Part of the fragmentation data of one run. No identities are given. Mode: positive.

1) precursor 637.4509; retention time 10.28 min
M/Z,Relative intensity
158.9651,157
226.9513,195
281.1729,107
362.9214,195
383.1931,107
384.7336,147
395.2789,124
419.7730,105
430.9226,124
477.2311,124
478.2307,191
561.2889,149
577.4211,103
578.2860,281
619.2762,136
635.4312,254
635.4748,377
637.4424,1000

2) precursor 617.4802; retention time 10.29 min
M/Z,Relative intensity
290.2052,132
377.2707,159
460.2234,200
461.2315,285
478.3501,250
488.2547,161
489.3490,190
534.2568,167
561.2842,1000
562.2916,372
571.4280,165
598.4657,159
606.2828,126
613.4706,134
614.3971,167
614.4644,238
615.4677,690
617.4730,471

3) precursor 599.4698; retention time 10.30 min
M/Z,Relative intensity
107.0897,32
135.1197,33
152.1113,34
159.1173,31
226.9564,32
384.2416,30
465.4241,38
533.4406,34
537.4296,39
539.4219,32
551.3787,33
578.5145,30
584.4292,32
596.3804,48
596.3929,36
596.4474,56
597.4460,333
599.4609,1000

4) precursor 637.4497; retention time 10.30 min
M/Z,Relative intensity
158.9584,111
159.1148,96
193.0775,95
226.9523,138
264.2675,93
344.2566,149
357.1989,129
384.2377,95
395.2945,91
430.9145,215
513.2574,122
577.4185,222
578.2850,151
581.4595,95
634.4747,258
635.4420,164
635.4834,158
637.4456,1000

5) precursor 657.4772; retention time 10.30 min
M/Z,Relative intensity
167.1214,480
213.1712,470
246.1189,490
345.2744,530
365.2523,530
371.2434,500
377.2434,590
379.2020,760
381.2317,510
399.1956,470
429.2246,480
541.4506,490
597.4488,550
628.4302,560
654.4454,770
654.4930,710
655.4512,600
655.4846,1000

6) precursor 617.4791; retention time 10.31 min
M/Z,Relative intensity
429.3319,44
447.3363,46
460.2239,72
461.2317,91
489.3535,56
490.3615,46
505.2215,56
515.2493,50
519.3581,46
533.2495,112
547.2697,55
561.2846,1000
562.2891,223
575.2630,50
593.2813,64
597.4414,52
614.4730,67
615.4620,271

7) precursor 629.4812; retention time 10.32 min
M/Z,Relative intensity
209.0735,52
211.0937,86
295.1862,55
349.2365,67
461.3622,73
462.3623,202
463.3627,55
491.3709,58
503.3693,50
503.4035,48
543.3836,57
583.4455,57
613.4817,103
614.4900,120
626.4345,102
627.4472,195
627.4855,171
629.4747,1000

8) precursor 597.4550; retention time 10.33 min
M/Z,Relative intensity
133.0662,69
191.1105,59
202.0737,60
235.1003,71
284.3053,55
295.1969,60
351.2917,58
466.3294,57
526.4197,65
527.4130,57
557.3677,64
577.4841,64
593.2870,64
594.4341,91
595.3437,60
595.4360,146
595.8786,63
597.4469,1000

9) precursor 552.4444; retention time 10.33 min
M/Z,Relative intensity
180.0682,115
220.1109,115
240.2376,146
278.2054,170
290.2084,240
291.2105,120
304.2330,126
398.2919,168
415.2791,115
485.4059,113
490.1092,124
533.5511,177
534.4220,168
549.3836,261
549.4124,266
549.4438,124
550.4304,152
552.4365,1000

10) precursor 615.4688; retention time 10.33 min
M/Z,Relative intensity
183.0667,378
225.1145,205
277.1818,194
281.1295,209
293.1487,180
351.2544,177
390.7610,180
489.3556,612
490.3620,226
504.4489,216
547.3979,187
569.4094,233
569.4426,191
597.4449,194
611.4553,308
612.4556,728
613.4570,1000
613.4691,693

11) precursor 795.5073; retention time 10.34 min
M/Z,Relative intensity
139.0415,56
141.0553,75
180.0696,61
301.1369,82
338.3604,66
457.3586,88
458.3558,76
465.2608,80
490.2855,60
592.3321,111
673.3757,139
775.4899,58
781.4558,109
782.4725,84
792.4771,70
792.6345,77
793.5218,147
795.4996,1000

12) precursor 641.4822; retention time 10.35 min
M/Z,Relative intensity
135.0828,35
137.0562,62
158.0247,36
207.1098,34
274.1555,34
369.1121,43
419.2880,34
427.3262,37
433.3749,43
435.2538,35
535.3044,37
581.4490,117
582.4575,42
638.3334,37
638.4578,61
639.3550,35
639.4457,111
641.4756,1000

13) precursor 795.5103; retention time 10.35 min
M/Z,Relative intensity
48.9780,111
141.0601,100
180.0572,179
388.8593,107
465.2606,233
537.2893,120
592.3384,109
633.3329,107
634.3436,140
673.3736,349
674.3776,136
753.4371,113
757.4032,104
781.4583,186
792.5228,109
793.4830,168
793.5505,143
795.5018,1000

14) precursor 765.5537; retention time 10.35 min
M/Z,Relative intensity
226.9519,165
253.1693,89
277.2421,96
321.2118,91
324.8713,93
327.1605,89
357.0508,96
360.3163,89
428.3567,94
431.2479,102
463.2745,91
478.3589,91
570.5262,126
616.5627,106
698.4946,96
761.5827,119
763.4947,143
765.5471,1000

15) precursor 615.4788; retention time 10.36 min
M/Z,Relative intensity
107.0836,56
303.1610,67
303.2704,62
322.2007,58
359.2194,99
423.3610,56
481.4359,64
481.4895,66
488.3806,100
489.3492,126
529.3797,82
541.4600,65
597.4484,111
599.4732,74
612.4661,236
613.4016,70
613.4724,191
615.4832,1000

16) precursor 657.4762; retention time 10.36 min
M/Z,Relative intensity
197.0915,164
223.0292,150
239.1807,150
283.2560,178
288.1815,161
289.1957,164
332.0929,218
382.1366,213
538.3017,161
597.4546,680
599.4577,159
611.3993,156
611.4977,167
642.4383,187
655.3924,156
655.4510,269
655.4925,343
657.4692,1000

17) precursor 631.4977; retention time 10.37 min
M/Z,Relative intensity
211.0934,43
226.9514,43
295.1860,29
362.9258,27
462.3667,38
463.3699,31
494.3585,27
502.3938,30
503.3698,263
504.3735,102
543.4007,217
544.4032,51
613.4783,130
614.4857,75
615.4849,26
628.4720,35
629.4760,269
631.4896,1000

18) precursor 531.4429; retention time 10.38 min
M/Z,Relative intensity
133.0915,51
151.1140,62
184.9131,51
192.1438,51
227.1739,58
236.1187,51
270.2283,63
273.8162,76
291.0840,55
327.2037,62
371.1761,68
463.4374,53
471.0997,53
480.2151,57
494.3751,56
528.4127,89
529.4224,305
531.4373,1000

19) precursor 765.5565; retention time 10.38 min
M/Z,Relative intensity
151.1311,43
211.1566,44
226.9501,69
291.9132,50
333.1819,40
343.3174,38
362.9235,43
375.1978,54
392.2971,41
411.3746,39
481.2974,38
517.3964,46
762.4371,38
762.4878,54
762.5732,47
763.4691,49
763.5228,51
765.5469,1000

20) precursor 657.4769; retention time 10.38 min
M/Z,Relative intensity
141.0506,98
149.0537,110
149.0828,102
203.0228,106
235.0892,163
274.1226,98
290.1713,125
365.2032,100
377.2399,100
390.3404,106
525.3813,139
572.4866,102
597.4495,308
603.4813,102
629.7936,106
655.4287,214
655.4851,431
657.4720,1000

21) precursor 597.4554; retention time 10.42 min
M/Z,Relative intensity
189.1620,28
317.1687,34
341.3581,29
384.4290,29
389.8528,31
430.9224,30
526.8327,31
527.4240,29
539.4398,36
594.3680,28
594.4071,39
594.4556,33
594.4949,31
595.3354,44
595.3882,27
595.4312,83
595.4852,33
597.4478,1000

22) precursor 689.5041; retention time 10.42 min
M/Z,Relative intensity
268.1220,103
353.1899,164
361.0820,156
379.0911,446
380.0941,112
391.2648,111
411.1151,275
411.1649,105
412.1225,150
421.2561,175
537.3783,102
561.3683,137
601.4033,203
627.4529,123
629.4860,153
686.4550,187
687.4614,146
689.4972,1000

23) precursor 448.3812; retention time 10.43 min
M/Z,Relative intensity
125.0584,409
168.0670,357
205.1253,487
226.9572,391
242.9382,469
259.0264,444
275.1944,391
295.0977,383
369.2305,391
387.2830,365
431.3262,383
431.3551,383
445.2720,765
445.3650,444
446.3202,504
446.3709,383
446.3853,1000
446.4380,400

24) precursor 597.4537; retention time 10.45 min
M/Z,Relative intensity
153.0729,110
226.9564,82
230.1809,85
266.1804,85
315.1592,81
317.1835,79
357.1997,85
513.3216,78
532.4998,92
537.4349,107
538.4317,95
558.5206,79
565.4421,79
583.4829,98
594.4358,79
594.5337,127
595.4261,241
597.4497,1000

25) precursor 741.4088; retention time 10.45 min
M/Z,Relative intensity
137.0587,48
173.1260,64
261.2175,109
287.1419,48
319.2676,68
466.1498,50
517.2661,70
518.2576,60
534.2642,161
535.2705,1000
536.2712,432
537.2778,78
723.3859,78
724.3958,78
737.5685,59
739.4544,99
739.5505,84
741.3981,645

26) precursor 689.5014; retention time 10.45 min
M/Z,Relative intensity
306.1126,75
353.1837,74
379.0891,82
411.1146,76
501.3469,154
511.3844,78
541.3851,86
561.3759,208
562.3735,154
563.3773,76
601.4028,246
602.4134,115
611.4691,110
627.8530,75
686.4772,185
687.4772,253
687.5222,208
689.4980,1000

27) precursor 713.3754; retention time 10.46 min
M/Z,Relative intensity
242.1173,70
243.1186,72
267.2693,70
334.2439,70
351.2065,151
435.2553,73
507.2713,144
534.2833,71
535.2671,434
536.2673,265
579.4285,121
580.4468,142
685.3632,100
710.4802,78
711.3035,75
711.4788,111
711.5206,120
713.3685,1000

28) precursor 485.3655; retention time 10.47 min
M/Z,Relative intensity
133.0998,19
145.0988,18
160.1185,19
171.1206,20
246.1944,17
263.0884,16
288.2831,16
324.8252,16
361.2436,16
373.3732,17
464.3855,16
468.4160,21
468.4690,17
482.3919,24
482.4882,19
483.3990,24
483.4809,33
485.3603,1000

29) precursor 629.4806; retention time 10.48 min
M/Z,Relative intensity
211.0998,424
237.1785,529
253.1317,424
295.1927,414
502.4047,424
503.3768,398
504.3732,346
543.4018,1000
544.4015,749
583.4387,974
611.4649,382
613.4676,419
614.4861,597
615.5034,346
626.4606,382
627.4167,398
627.4459,686
627.5103,440

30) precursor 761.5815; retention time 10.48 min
M/Z,Relative intensity
143.9565,88
181.0876,103
197.0834,83
249.1104,80
297.1259,95
341.2632,109
355.2427,83
429.3747,231
465.2351,94
554.3282,80
699.4661,83
741.4669,145
757.3934,100
757.4734,98
757.5344,84
758.4039,83
759.4921,217
761.5733,1000

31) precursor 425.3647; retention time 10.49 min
M/Z,Relative intensity
425.3615,1000

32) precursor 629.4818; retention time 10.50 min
M/Z,Relative intensity
211.0930,258
253.1414,156
378.2725,197
462.3670,182
503.3708,142
541.4166,144
542.4355,177
543.4038,383
544.3998,184
573.4838,128
583.4409,232
584.4310,126
611.4630,233
613.4855,223
626.4311,137
626.4676,123
627.4630,270
629.4724,1000

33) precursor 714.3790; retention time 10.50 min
M/Z,Relative intensity
135.1176,265
269.0944,191
299.1325,235
305.2495,184
347.1858,177
443.9044,177
465.2647,191
501.2896,177
501.6640,184
505.3216,174
508.2782,211
509.4236,174
535.2682,1000
536.2717,476
653.4857,235
686.3815,214
711.4799,463
712.4869,262

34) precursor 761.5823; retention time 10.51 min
M/Z,Relative intensity
137.9641,63
173.1311,64
183.0128,63
199.1535,68
277.1754,64
279.2010,66
393.3506,104
408.2361,93
429.3718,219
444.3322,75
457.2628,75
522.6098,91
699.4897,73
757.5355,99
758.5507,90
759.4891,197
759.5924,141
761.5740,1000

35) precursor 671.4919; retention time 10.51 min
M/Z,Relative intensity
155.0863,98
171.0632,96
176.0687,102
204.9815,108
249.1573,98
256.0308,110
338.3440,194
363.7595,122
391.1432,136
540.4607,106
611.4635,439
612.4752,106
667.4825,114
668.4901,174
668.5887,102
669.3831,118
669.4742,391
671.4827,1000

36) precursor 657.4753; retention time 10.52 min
M/Z,Relative intensity
162.0660,83
233.0766,83
261.1584,82
288.0801,80
319.1892,79
421.3041,89
457.2417,76
521.3476,109
522.4616,103
585.4860,231
597.4533,162
598.4378,77
599.4578,99
601.4651,79
653.4748,82
654.4572,89
655.4901,224
657.4685,1000

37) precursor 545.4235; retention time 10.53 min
M/Z,Relative intensity
189.1622,62
190.9980,57
218.0844,58
263.1238,63
264.2162,58
273.0266,56
282.9784,66
305.1462,60
370.1227,77
402.3343,63
434.7603,56
498.4507,99
502.3899,102
503.3797,63
543.3904,123
543.4385,228
543.8067,68
545.4156,1000

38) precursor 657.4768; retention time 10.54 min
M/Z,Relative intensity
139.0441,101
150.0908,95
203.0854,82
253.9049,74
259.1455,82
299.2046,74
349.1974,137
393.2380,86
447.3518,95
545.4513,79
585.4806,143
595.4748,127
599.4606,195
613.4828,102
654.4298,92
654.4893,87
655.4923,452
657.4727,1000

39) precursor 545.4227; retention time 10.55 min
M/Z,Relative intensity
105.0688,46
123.1143,104
163.1498,47
165.1265,52
170.0730,46
263.1239,46
272.1100,45
293.1472,58
319.2285,51
375.2859,64
398.1696,47
415.3180,49
470.2368,46
497.4313,50
543.3105,55
543.3887,178
543.4346,158
545.4194,1000

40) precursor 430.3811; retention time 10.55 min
M/Z,Relative intensity
107.0838,188
131.0870,207
137.1333,120
147.1159,171
149.0952,174
157.1006,159
158.9646,143
171.1274,126
173.1317,190
175.1114,140
193.1385,134
201.1670,167
215.1377,120
226.9513,388
259.1070,118
412.3783,120
427.3665,477
430.3768,1000

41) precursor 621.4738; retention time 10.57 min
M/Z,Relative intensity
226.9581,106
264.2714,128
296.2036,88
311.2929,89
409.2875,183
437.3265,106
445.3546,95
478.3523,83
519.3647,177
520.3690,88
559.4072,111
561.2968,170
562.2866,95
617.4718,96
618.4268,91
618.4810,99
619.4493,587
621.4664,1000

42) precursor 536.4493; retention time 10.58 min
M/Z,Relative intensity
141.0673,78
149.0954,77
227.1757,103
235.1260,134
254.2474,83
257.1021,85
264.2615,75
378.3157,77
410.4027,106
421.3531,85
467.2848,78
476.2852,90
491.7592,105
521.4612,111
533.3992,124
533.4479,225
534.4447,255
536.4434,1000

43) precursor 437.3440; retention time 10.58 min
M/Z,Relative intensity
98.0575,610
131.0833,571
184.9037,662
193.1910,558
196.9967,481
197.1504,468
252.8749,610
311.0667,558
320.8627,519
355.2763,1000
372.1779,675
389.3033,494
419.3414,481
420.3936,519
434.3679,896
435.3535,571

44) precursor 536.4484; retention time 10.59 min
M/Z,Relative intensity
159.1120,60
171.1175,61
229.2064,61
259.7993,63
294.2371,94
303.1181,63
358.3062,60
458.4680,60
459.4017,61
467.3835,64
497.9041,68
520.4485,80
521.6110,61
533.3859,94
533.4398,106
533.5792,79
534.4310,174
536.4415,1000

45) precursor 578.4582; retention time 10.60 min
M/Z,Relative intensity
148.1197,119
175.1520,159
232.1688,124
289.2353,429
318.2363,203
332.2543,266
333.2563,112
381.3452,114
449.3176,156
462.4139,146
540.4490,126
560.4466,240
561.4468,206
575.3599,111
575.4199,213
575.4897,240
576.4348,161
578.4533,1000

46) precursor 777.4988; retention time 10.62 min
M/Z,Relative intensity
141.0580,198
317.1624,144
387.1763,130
465.2572,138
522.5945,138
537.2870,126
553.3143,144
648.3936,140
689.4068,194
690.4087,152
759.4696,125
760.4880,217
761.4907,125
773.5350,225
774.5137,194
775.4885,196
775.5726,209
777.4908,1000

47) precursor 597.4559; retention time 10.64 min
M/Z,Relative intensity
226.9501,10
341.1768,8
540.7531,6
564.4775,6
577.5085,6
594.4409,10
595.2823,6
595.3925,10
595.4458,14
597.4500,1000

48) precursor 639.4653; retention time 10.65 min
M/Z,Relative intensity
139.0395,54
158.9572,40
205.1528,40
211.1483,42
227.0965,47
268.1162,45
343.1817,47
381.3417,49
558.0555,48
579.4361,82
580.4448,52
581.4482,40
597.5234,42
624.5166,49
636.4878,87
637.3536,63
637.4511,82
639.4603,1000

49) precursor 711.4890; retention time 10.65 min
M/Z,Relative intensity
256.2127,87
288.2832,86
314.2062,78
355.1829,80
510.3098,77
535.2670,95
567.3373,90
651.4548,209
652.4619,89
674.4384,93
692.8653,80
708.1660,161
708.4419,92
708.5235,83
709.4594,206
709.5118,184
709.5872,87
711.4824,1000

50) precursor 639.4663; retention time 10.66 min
M/Z,Relative intensity
177.1350,13
181.0830,15
237.2365,13
337.2708,12
355.2762,13
381.2052,11
387.2522,13
419.2231,11
424.2095,12
430.3312,11
573.4065,13
579.4448,17
580.4243,16
636.4736,24
637.3878,31
637.4408,70
637.5413,16
639.4608,1000

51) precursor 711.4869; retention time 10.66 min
M/Z,Relative intensity
254.2950,515
282.0717,545
373.1768,743
410.2413,614
420.2303,545
451.2605,723
490.3566,515
500.3232,505
591.4406,792
640.4625,604
651.4745,802
652.4644,644
653.4780,713
654.4809,673
657.5729,673
708.1708,535
709.4309,654
709.4796,1000

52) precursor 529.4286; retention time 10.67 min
M/Z,Relative intensity
123.0413,70
149.1340,80
197.0179,73
226.9497,70
247.2544,76
319.2141,75
328.7250,89
346.2705,83
355.2650,72
427.2525,73
434.3412,83
459.3806,80
487.3687,75
515.3932,70
520.2938,80
527.3671,70
527.4249,221
529.4207,1000

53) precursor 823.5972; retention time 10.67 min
M/Z,Relative intensity
171.1153,56
216.1810,50
219.0993,53
245.0401,50
319.1537,57
386.2345,51
493.3361,53
525.3452,52
551.4114,79
561.2942,53
699.4159,52
727.4860,55
781.5157,69
786.7183,52
809.4923,67
820.6270,62
821.5753,87
823.5881,1000

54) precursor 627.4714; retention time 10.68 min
M/Z,Relative intensity
172.1296,106
183.0585,98
233.1617,102
259.1229,108
259.2350,110
269.2479,112
335.2306,110
376.2667,104
454.2631,104
482.3113,135
534.6328,106
543.4053,300
583.4358,135
586.3949,98
611.4614,112
624.4947,117
625.4562,156
627.4658,1000

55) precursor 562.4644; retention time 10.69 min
M/Z,Relative intensity
149.0974,26
167.0650,23
172.1243,26
200.9466,23
226.9516,51
255.1970,26
257.1147,24
362.9288,57
396.2255,36
430.9117,38
461.3148,32
488.8326,23
548.4991,32
559.3795,49
559.4446,62
560.3955,148
560.4365,133
562.4591,1000

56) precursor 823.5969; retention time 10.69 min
M/Z,Relative intensity
293.1144,69
311.9236,45
334.1236,49
362.2047,54
393.1176,50
439.2118,51
451.2095,55
483.2600,49
619.3180,91
639.4606,45
742.4587,46
757.5130,59
781.4664,60
810.5068,59
820.6039,49
821.5031,57
821.5956,84
823.5892,1000

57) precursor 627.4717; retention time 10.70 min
M/Z,Relative intensity
315.0953,101
333.1347,94
462.3242,94
483.3782,99
502.3997,94
503.3698,134
568.4746,107
583.4402,160
609.4588,105
611.4496,99
624.4056,114
624.4593,171
624.4949,127
624.8922,232
625.4199,291
625.4345,114
625.6136,193
627.4752,1000

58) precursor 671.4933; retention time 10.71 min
M/Z,Relative intensity
197.0785,10
216.9248,6
226.9554,6
277.2356,5
551.4441,8
573.6302,5
584.4371,6
602.4907,5
611.4653,40
612.4672,11
613.4742,10
614.4694,5
655.3770,5
667.4598,6
668.4738,5
669.4672,22
671.4863,1000

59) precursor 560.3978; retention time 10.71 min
M/Z,Relative intensity
129.0494,32
139.0697,30
156.9857,29
207.0955,44
279.2208,31
293.0963,32
308.1056,69
309.1739,30
445.4110,31
467.3318,29
497.4734,28
500.3718,49
513.4880,33
557.4047,28
557.4479,46
558.3724,37
558.4602,67
560.3922,1000

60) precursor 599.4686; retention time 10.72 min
M/Z,Relative intensity
90.9767,44
189.1539,54
207.0669,46
251.1729,45
289.1451,47
299.9212,45
329.1327,53
413.3308,44
420.7770,46
430.9133,60
450.7996,51
523.4709,71
539.4407,70
596.4312,64
596.4764,55
596.5258,61
597.4524,804
599.4610,1000

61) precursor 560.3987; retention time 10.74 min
M/Z,Relative intensity
149.0925,6
193.0826,15
207.0983,11
221.0761,7
253.1048,8
281.0975,13
293.0959,7
308.1087,11
350.3378,6
392.3867,6
407.4090,6
500.3737,12
516.5258,6
546.5158,6
557.4122,6
557.4561,20
558.4445,11
560.3928,1000

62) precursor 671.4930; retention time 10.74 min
M/Z,Relative intensity
118.1262,20
181.0775,17
195.0616,17
197.0800,27
392.2028,17
477.2803,19
532.4857,17
551.4625,16
557.4435,15
593.4600,15
598.4570,15
611.4637,149
612.4601,82
613.4786,19
668.4976,16
668.5396,23
669.4628,38
671.4868,1000

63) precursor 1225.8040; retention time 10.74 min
M/Z,Relative intensity
326.2617,91
367.2372,97
450.3523,76
560.3834,119
560.4656,84
578.4572,105
671.4857,178
673.4915,78
682.5456,76
705.2726,76
717.5139,91
777.5839,86
779.4832,107
786.4725,83
897.4033,91
1158.8761,79
1219.5586,86
1225.7866,1000

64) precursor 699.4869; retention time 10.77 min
M/Z,Relative intensity
213.1279,63
226.9540,132
237.1107,82
362.9273,83
391.2506,75
430.9104,132
498.9039,108
566.8889,74
579.4450,171
580.4304,84
639.4576,90
641.4641,73
684.4552,73
695.4283,75
697.4083,72
697.4935,173
697.5272,241
699.4827,1000

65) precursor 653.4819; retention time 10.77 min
M/Z,Relative intensity
184.8970,351
217.1154,388
227.9576,388
245.0930,351
360.1735,366
387.2168,358
398.2446,351
483.2514,358
529.3946,440
549.4244,485
585.4794,500
588.4976,395
599.9478,358
614.4827,478
650.4118,448
650.4633,485
650.9416,403
651.4691,1000

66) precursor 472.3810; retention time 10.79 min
M/Z,Relative intensity
68.9577,21
109.0990,34
163.1470,42
194.0782,797
194.8013,24
195.0828,68
212.0912,24
270.2380,24
273.1849,22
385.2372,24
407.2872,22
429.3320,28
435.4696,22
455.4221,22
469.3618,49
470.3187,40
470.3721,43
472.3759,1000

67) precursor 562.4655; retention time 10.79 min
M/Z,Relative intensity
158.9668,185
193.0801,181
207.0495,110
226.9477,155
233.0884,106
264.2668,284
294.9371,136
322.1898,106
362.9232,125
443.8326,121
533.8959,114
548.5040,226
559.1783,116
559.3665,110
559.4263,397
560.2382,151
560.3880,1000
560.4474,449

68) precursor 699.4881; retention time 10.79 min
M/Z,Relative intensity
139.0415,80
143.0669,78
158.9643,107
218.1282,86
226.9558,144
254.1328,78
430.9198,98
465.3157,86
579.4357,124
597.4538,83
613.3575,120
631.4927,101
639.4705,154
640.4790,167
641.4624,108
696.4932,110
697.4553,145
699.4802,1000

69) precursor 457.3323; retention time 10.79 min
M/Z,Relative intensity
154.1580,623
161.1322,738
181.0497,1000
200.9465,672
209.1253,820
229.1610,656
313.1338,656
313.1796,672
326.8004,787
343.1255,852
357.2668,770
360.3288,787
397.3828,721
424.3811,738
437.3614,721
454.3686,639
454.4492,689
455.3473,934

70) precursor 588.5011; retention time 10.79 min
M/Z,Relative intensity
107.0835,112
109.1003,92
149.1289,68
159.1224,74
252.8842,76
370.3366,64
379.3417,63
381.2863,71
391.3120,68
492.3589,75
495.4605,174
513.4665,130
555.4690,86
556.4748,75
585.4532,94
586.4202,85
586.4556,81
588.4942,1000

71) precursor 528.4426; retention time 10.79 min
M/Z,Relative intensity
136.0699,263
150.0930,244
227.9874,214
234.1836,290
261.0484,206
319.2809,191
348.2874,519
349.2912,244
360.2897,469
400.3150,355
510.4249,1000
511.4254,740
524.6285,225
525.6116,259
526.3245,229
526.4285,267
526.6158,256
526.8218,206

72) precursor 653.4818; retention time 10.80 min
M/Z,Relative intensity
157.0978,162
183.0638,179
349.1984,165
375.2631,157
379.8148,145
449.3214,188
519.2650,165
575.3662,145
587.4646,197
588.4972,234
593.4534,191
595.4669,242
597.4495,288
650.4672,276
650.5079,162
651.4382,308
651.4708,390
653.4728,1000

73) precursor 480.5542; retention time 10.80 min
M/Z,Relative intensity
140.0360,110
154.0839,79
173.0524,104
203.0312,87
206.0429,230
228.2369,81
242.2903,100
328.3602,81
333.2725,81
348.3212,79
439.1447,142
440.1379,100
441.1227,89
441.2983,140
459.3586,79
463.4371,83
478.3870,85
480.5474,1000

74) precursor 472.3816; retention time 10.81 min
M/Z,Relative intensity
179.1827,16
194.0791,666
195.0822,50
196.2096,14
226.2210,13
352.3560,15
359.3342,28
434.5070,14
469.3297,29
469.3661,33
470.3696,26
470.4052,18
472.3762,1000

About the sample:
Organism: Cyanobacteria
Acquired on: maXis
Preparation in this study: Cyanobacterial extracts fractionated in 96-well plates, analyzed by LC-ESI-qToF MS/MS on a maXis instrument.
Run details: method: LC-ESI-qToF MS/MS, maXis
Title: Cyanobacteria
